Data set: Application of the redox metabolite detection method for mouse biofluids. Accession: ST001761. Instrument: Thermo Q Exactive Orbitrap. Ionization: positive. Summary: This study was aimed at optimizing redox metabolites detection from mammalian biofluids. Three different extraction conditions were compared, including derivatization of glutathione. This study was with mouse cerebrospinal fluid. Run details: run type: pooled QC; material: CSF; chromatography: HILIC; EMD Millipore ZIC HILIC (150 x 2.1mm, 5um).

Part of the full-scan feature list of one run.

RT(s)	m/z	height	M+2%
544	394.027	2.5e4	-
544	237.018	2.5e4	-
544	213.185	2.4e4	-
544	196.105	2.3e4	-
544	221.138	2.1e4	-
544	308.279	1.8e4	-
544	472.339	1.8e4	-
546	460.020	2.7e4	-
546	155.118	2.5e4	-
546	742.072	2.0e4	-
546	140.107	2.0e4	-
546	427.002	1.7e4	-
547	487.012	3.2e4	-
547	194.066	2.6e4	-
547	781.026	1.9e4	-
547	227.200	1.8e4	-
547	382.030	1.5e4	-
547	125.060	1.5e4	-
547	293.195	1.4e4	-
549	323.968	2.7e4	-
549	181.122	2.6e4	-
549	136.076	2.2e4	-
549	159.100	2.1e4	-
550	131.047	2.7e4	-
550	411.991	2.1e4	-
550	112.076	1.4e4	-
552	236.112	2.9e4	-
552	444.331	2.7e4	-
552	147.068	2.6e4	-
552	408.272	2.6e4	-
552	150.128	2.4e4	-
552	417.039	2.4e4	-
552	169.986	2.3e4	-
552	147.028	2.0e4	-
552	167.081	1.9e4	-
552	121.086	1.9e4	-
552	424.362	1.6e4	-
552	155.154	1.6e4	-
552	404.024	1.5e4	-
553	193.159	2.3e4	-
553	194.154	1.4e4	-
555	177.013	2.9e4	-
555	482.997	2.3e4	-
555	106.086	1.9e4	-
555	262.029	1.8e4	-
555	230.175	1.7e4	-
555	336.105	1.5e4	-
556	296.005	2.6e4	-
556	125.107	1.7e4	-
556	237.108	1.7e4	-
556	126.066	1.5e4	-
558	440.998	2.6e4	-
558	434.980	2.3e4	-
558	262.017	2.2e4	-
558	136.112	2.1e4	-
558	118.065	1.6e4	-
559	435.011	3.1e4	-
559	324.976	2.8e4	-
559	268.190	2.8e4	-
559	132.102	2.1e4	-
559	422.337	1.7e4	-
561	180.985	2.4e4	-
561	177.112	2.0e4	-
561	317.986	1.8e4	-
561	185.092	1.8e4	-
561	99.055	1.8e4	-
561	156.948	1.5e4	-
561	154.134	1.3e4	-
562	157.086	2.3e4	-
562	298.942	2.3e4	-
562	151.075	2.0e4	-
562	137.132	1.4e4	-
564	120.044	2.5e4	-
564	125.037	2.2e4	-
564	316.188	1.8e4	-
564	832.238	1.8e4	-
564	198.112	1.8e4	-
564	173.081	1.8e4	-
564	251.164	1.6e4	-
564	297.082	1.3e4	-
565	282.965	2.5e4	-
565	140.118	2.1e4	-
565	210.170	2.1e4	-
565	360.149	2.0e4	-
565	118.086	2.0e4	-
565	126.091	2.0e4	-
565	181.159	1.9e4	-
565	137.060	1.5e4	-
567	144.065	2.6e4	-
567	120.089	2.4e4	-
567	205.143	1.7e4	-
568	336.310	1.6e4	-
568	157.170	1.5e4	-
570	600.518	2.9e4	-
570	380.336	1.9e4	-
570	91.054	1.7e4	-
570	375.937	1.6e4	-
570	180.102	1.4e4	-
570	124.097	1.4e4	-
571	145.170	2.9e4	-
